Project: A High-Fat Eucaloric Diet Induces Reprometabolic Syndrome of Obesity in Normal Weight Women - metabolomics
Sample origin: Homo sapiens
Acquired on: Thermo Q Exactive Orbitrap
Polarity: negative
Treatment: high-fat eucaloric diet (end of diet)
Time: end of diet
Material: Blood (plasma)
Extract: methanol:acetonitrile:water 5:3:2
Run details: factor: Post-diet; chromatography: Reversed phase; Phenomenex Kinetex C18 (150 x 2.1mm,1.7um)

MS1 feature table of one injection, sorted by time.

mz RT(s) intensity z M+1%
146.960 52 1.4e4 - -
117.931 52 1.2e4 - -
145.051 53 1.8e4 - -
92.973 53 1.4e4 - -
94.982 53 1.8e4 - -
125.054 53 1.2e4 - -
214.949 53 1.0e4 - -
157.011 54 1.1e4 - -
109.014 55 1.0e4 - -
130.956 55 4.7e4 - -
174.886 55 3.9e4 - -
100.998 56 1.2e5 - -
97.003 56 4.6e4 - -
124.014 56 3.3e4 - -
94.003 56 2.4e4 - -
142.025 56 2.1e4 - -
149.936 56 2.1e4 - -
154.025 56 1.8e4 - -
230.916 56 1.8e4 - -
145.051 56 1.6e4 - -
99.990 56 1.5e4 - -
233.984 56 1.3e4 - -
243.992 56 1.2e4 - -
134.899 56 1.1e4 - -
172.965 56 1.1e4 - -
172.949 56 1.1e4 - -
132.019 56 1.1e4 - -
162.019 56 1.0e4 - -
79.956 56 1.2e4 - -
96.976 59 1.0e5 - -
115.002 59 2.1e4 - -
145.032 59 1.6e4 - -
130.065 59 1.4e4 - -
147.040 59 1.3e4 - -
156.000 60 3.1e4 - -
170.056 60 2.9e4 - -
162.030 60 1.4e4 - -
117.931 60 1.4e4 - -
108.027 60 1.2e4 - -
141.985 60 6.2e4 - -
116.931 60 4.6e4 - -
174.055 60 3.5e4 - -
132.953 60 2.1e4 - -
186.051 60 1.2e4 - -
202.051 60 1.1e4 - -
88.003 60 9.1e4 - -
139.014 60 3.3e4 - -
153.018 60 2.8e4 - -
144.040 60 1.8e4 - -
167.045 60 1.7e4 - -
156.943 60 1.6e4 - -
77.968 60 1.3e4 - -
292.892 60 1.3e4 - -
166.025 60 1.3e4 - -
125.928 60 1.2e4 - -
190.928 60 1.2e4 - -
136.969 60 1.1e4 - -
111.044 60 1.1e4 - -
155.070 60 1.1e4 - -
100.003 61 1.0e5 - -
90.018 61 7.5e4 - -
107.043 61 2.6e4 - -
156.998 61 2.3e4 - -
234.920 61 2.1e4 - -
121.051 61 1.9e4 - -
192.928 61 1.4e4 - -
158.056 61 1.1e4 - -
174.933 61 1.1e4 - -
203.001 61 2.7e5 1 8
122.974 61 4.3e4 - -
168.041 61 3.3e4 - -
208.934 61 2.9e4 - -
130.013 61 2.7e4 - -
206.944 61 1.9e4 - -
85.998 61 1.4e4 - -
174.920 61 1.4e4 - -
123.038 61 1.3e4 - -
189.077 61 1.2e4 - -
131.034 61 1.1e4 - -
123.008 61 1.1e4 - -
144.974 61 1.0e4 - -
242.942 61 1.0e4 - -
169.025 61 9.9e3 - -
89.013 62 1.2e4 - -
112.003 62 4.3e4 - -
133.051 62 2.3e4 - -
194.057 62 2.0e4 - -
92.964 62 1.9e4 - -
149.035 62 1.7e4 - -
167.057 62 1.7e4 - -
159.102 62 1.5e4 - -
210.931 62 1.4e4 - -
172.965 62 1.3e4 - -
83.000 62 1.2e4 - -
128.009 62 1.1e4 - -
183.052 62 1.0e4 - -
126.030 63 6.9e4 - -
126.018 63 3.6e4 - -
135.030 63 2.8e4 - -
168.989 63 2.3e4 - -
154.935 63 2.1e4 - -
161.011 63 2.0e4 - -
180.041 63 2.0e4 - -
171.040 63 1.9e4 - -
193.073 63 1.9e4 - -
191.057 63 1.8e4 - -
163.952 63 1.8e4 - -
151.062 63 1.7e4 - -
177.077 63 1.6e4 - -
83.032 63 1.5e4 - -
131.035 63 1.5e4 - -
169.908 63 1.5e4 - -
153.041 63 1.4e4 - -
157.051 63 1.4e4 - -
159.066 63 1.3e4 - -
126.038 63 1.3e4 - -
197.067 63 1.2e4 - -
116.934 63 1.2e4 - -
87.027 63 1.2e4 - -
207.051 63 1.1e4 - -
146.035 63 2.7e4 - -
116.933 63 2.7e4 - -
213.113 63 1.0e4 - -
116.914 63 1.0e4 - -
160.051 63 2.1e4 - -
212.979 63 1.5e4 - -
205.073 63 1.1e4 - -
132.019 63 1.1e4 - -
112.014 64 2.2e4 - -
160.938 64 1.9e4 - -
196.885 66 2.7e4 - -
66.008 66 2.6e4 - -
94.028 66 2.6e4 - -
95.979 66 1.8e5 - -
156.040 66 3.2e4 - -
106.013 66 2.3e4 - -
140.034 66 1.6e4 - -
198.051 66 1.1e4 - -
123.030 67 1.4e4 - -
184.072 67 1.1e4 - -
85.011 67 1.0e4 - -
76.969 68 2.1e5 - -
173.957 68 1.8e5 - -
174.954 68 1.2e5 - -
116.923 68 6.9e4 - -
232.979 68 4.2e4 - -
232.059 68 4.0e4 - -
153.030 68 3.4e4 - -
155.946 68 2.4e4 - -
220.960 68 2.2e4 - -
113.071 68 2.1e4 - -
177.041 68 1.8e4 - -
145.024 68 1.7e4 - -
278.930 68 1.4e4 - -
139.943 68 1.4e4 - -
136.969 68 1.4e4 - -
168.910 68 1.2e4 - -
290.894 68 1.1e4 - -
165.030 68 1.1e4 - -
167.020 68 1.0e4 - -
176.894 68 1.0e4 - -
122.966 68 1.0e4 - -
154.946 68 2.2e5 - -
117.066 68 3.7e4 - -
121.003 68 1.8e4 - -
138.018 68 1.3e4 - -
158.938 69 3.5e4 - -
147.044 69 2.3e4 - -
260.060 69 2.1e4 - -
257.925 69 1.7e4 - -
218.852 69 1.2e4 - -
131.035 69 1.1e4 - -
100.998 70 1.4e5 - -
117.029 70 4.1e4 - -
182.056 70 2.7e4 - -
118.013 70 2.4e4 - -
176.883 70 1.4e4 - -
105.029 70 1.0e4 - -
173.496 70 1.0e4 - -
115.014 71 6.0e4 - -
114.030 71 2.7e4 - -
193.926 71 1.6e4 - -
156.004 71 1.5e4 - -
214.072 71 1.4e4 - -
275.881 71 1.4e4 - -
172.965 71 1.2e4 - -
196.072 71 1.1e4 - -
195.939 71 1.0e4 - -
109.003 71 2.4e4 - -
80.000 71 1.8e4 - -
204.064 71 1.4e4 - -
207.077 71 1.4e4 - -
187.062 71 1.2e4 - -
92.032 71 1.1e4 - -
190.928 71 1.1e4 - -
159.040 72 2.2e4 - -
84.021 72 1.7e4 - -
207.942 72 1.3e4 - -
171.498 72 1.1e4 - -
118.926 72 2.4e5 - -
218.963 72 1.7e5 - -
138.030 72 7.5e4 - -
80.024 72 2.6e4 - -
174.961 72 2.5e4 - -
310.902 72 2.4e4 - -
219.963 72 1.9e4 - -
136.014 72 1.9e4 - -
142.989 72 1.7e4 - -
200.952 72 1.4e4 - -
166.025 72 1.2e4 - -
124.003 72 1.2e4 - -
186.051 72 1.1e4 - -
147.067 72 1.1e4 - -
114.038 72 1.9e4 - -
146.922 72 1.6e4 - -
136.936 72 1.5e4 - -
131.034 72 1.2e4 - -
173.081 72 1.0e4 - -
116.053 73 1.4e4 - -
99.990 73 2.5e4 - -
157.025 73 1.6e4 - -
117.931 74 1.3e4 - -
161.913 74 2.4e4 - -
79.956 74 2.3e4 - -
99.027 74 2.0e4 - -
131.035 74 1.4e4 - -
138.018 74 1.1e4 - -
215.914 75 1.1e4 - -
242.911 75 1.0e4 - -
237.007 77 3.4e4 - -
188.006 77 2.0e4 - -
179.882 77 1.3e4 - -
107.049 77 4.2e4 - -
116.932 78 5.4e4 - -
243.909 78 4.6e4 - -
244.028 78 1.3e4 - -
172.965 78 1.2e4 - -
218.997 78 1.1e4 - -
160.917 78 1.0e4 - -
110.974 78 3.4e4 - -
197.903 78 2.3e4 - -
116.893 78 1.5e4 - -
226.999 78 1.3e4 - -
221.012 78 1.1e4 - -
290.894 78 1.0e4 - -
157.005 78 1.0e4 - -
116.924 80 5.3e4 - -
104.017 80 1.6e4 - -
272.884 80 6.9e4 - -
92.006 80 1.3e4 - -
117.931 80 1.1e4 - -
256.846 81 2.6e4 - -
254.907 81 1.7e4 - -
273.883 81 1.5e4 - -
76.957 81 1.3e4 - -
194.939 81 9.7e4 - -
178.962 81 3.9e4 - -
118.941 81 2.8e4 - -
234.932 81 2.3e4 - -
216.888 81 1.5e4 - -
241.945 81 1.4e4 - -
115.002 81 1.3e4 - -
136.969 81 1.3e4 - -
234.898 81 1.1e4 - -
156.954 82 1.2e5 - -
156.920 82 9.9e4 - -
180.925 82 5.5e4 - -
200.944 82 4.9e4 - -
254.961 82 4.3e4 - -
198.965 82 3.9e4 - -
122.966 82 3.5e4 - -
166.957 82 2.8e4 - -
196.869 82 1.7e4 - -
157.920 82 1.4e4 - -
131.035 82 1.2e4 - -
184.949 82 2.4e5 - -
162.959 82 2.1e5 - -
240.945 82 1.6e5 - -
100.984 82 1.5e5 - -
176.983 82 1.2e5 - -
228.932 82 1.1e5 - -
188.939 82 8.7e4 - -
144.922 82 8.3e4 - -
138.909 82 7.1e4 - -
178.902 82 7.0e4 - -
204.970 82 6.7e4 - -
152.938 82 6.5e4 - -
262.928 82 5.2e4 - -
208.921 82 4.7e4 - -
244.875 82 3.5e4 - -
222.927 82 3.2e4 - -
300.912 82 3.0e4 - -
294.904 82 2.9e4 - -
270.943 82 2.1e4 - -
116.971 82 2.1e4 - -
174.920 82 2.0e4 - -
182.923 82 1.7e4 - -
200.910 82 1.6e4 - -
185.949 82 1.3e4 - -
242.942 82 1.2e4 - -
352.897 82 1.2e4 - -
85.003 83 3.9e5 - -
258.943 83 2.9e5 - -
230.955 83 1.7e5 - -
206.898 83 1.6e5 - -
256.927 83 1.4e5 - -
232.965 83 1.3e5 - -
232.925 83 8.3e4 - -
150.961 83 7.9e4 - -
296.920 83 6.7e4 - -
168.972 83 6.5e4 - -
163.967 83 5.9e4 - -
252.938 83 5.3e4 - -
144.974 83 4.5e4 - -
272.958 83 4.5e4 - -
276.909 83 4.0e4 - -
308.933 83 3.8e4 - -
246.891 83 3.8e4 - -
330.915 83 3.8e4 - -
224.942 83 3.6e4 - -
219.953 83 3.1e4 - -
230.947 83 2.9e4 - -
164.956 83 2.9e4 - -
186.929 83 2.9e4 - -
244.971 83 2.9e4 - -
182.988 83 2.8e4 - -
248.914 83 2.8e4 - -
142.948 83 2.3e4 - -
207.898 83 2.2e4 - -
124.982 83 2.1e4 - -
364.907 83 2.1e4 - -
164.947 83 2.0e4 - -
338.930 83 2.0e4 - -
118.950 83 1.9e4 - -
220.913 83 1.8e4 - -
322.895 83 1.7e4 - -
204.066 83 1.6e4 - -
210.918 83 1.5e4 - -
390.883 83 1.5e4 - -
92.927 83 1.4e4 - -
368.901 83 1.4e4 - -
362.891 83 1.4e4 - -
233.924 83 1.3e4 - -
101.932 83 1.2e4 - -
102.955 83 1.7e5 - -
113.071 83 1.4e4 - -
324.915 84 8.9e4 - -
314.878 84 1.5e4 - -
326.930 84 2.0e5 - -
394.918 84 1.3e5 - -
184.915 84 1.1e5 - -
128.979 84 1.0e5 - -
274.886 84 6.4e4 - -
392.902 84 5.7e4 - -
104.952 84 5.6e4 - -
340.946 84 3.9e4 - -
398.903 84 3.5e4 - -
278.924 84 3.2e4 - -
344.896 84 2.7e4 - -
466.891 84 2.6e4 - -
126.018 84 2.4e4 - -
320.925 84 2.3e4 - -
210.936 84 2.3e4 - -
252.904 84 2.1e4 - -
500.882 84 2.0e4 - -
398.930 84 1.9e4 - -
432.895 84 1.7e4 - -
254.927 84 1.4e4 - -
262.954 84 1.2e4 - -
462.906 84 1.2e5 - -
342.873 84 6.2e4 - -
460.890 84 4.6e4 - -
320.891 84 2.6e4 - -
568.869 84 2.5e4 - -
346.912 84 2.0e4 - -
412.884 84 1.7e4 - -
376.921 84 1.7e4 - -
246.945 84 1.5e4 - -
422.913 85 3.4e5 1 8
530.893 85 1.0e5 - -
528.877 85 6.9e4 - -
229.019 85 4.3e4 - -
408.933 85 3.6e4 - -
298.943 85 3.4e4 - -
476.921 85 3.2e4 - -
574.883 85 2.0e4 - -
636.857 85 1.6e4 - -
480.872 85 1.5e4 - -
330.943 85 1.3e4 - -
490.900 85 3.2e5 - -
424.929 85 2.5e5 1 7
300.953 85 1.1e5 - -
598.880 85 8.7e4 - -
142.995 85 7.1e4 - -
492.917 85 6.8e4 - -
596.865 85 6.5e4 - -
238.932 85 4.9e4 - -
664.852 85 4.4e4 - -
129.975 85 3.9e4 - -
732.840 85 3.9e4 - -
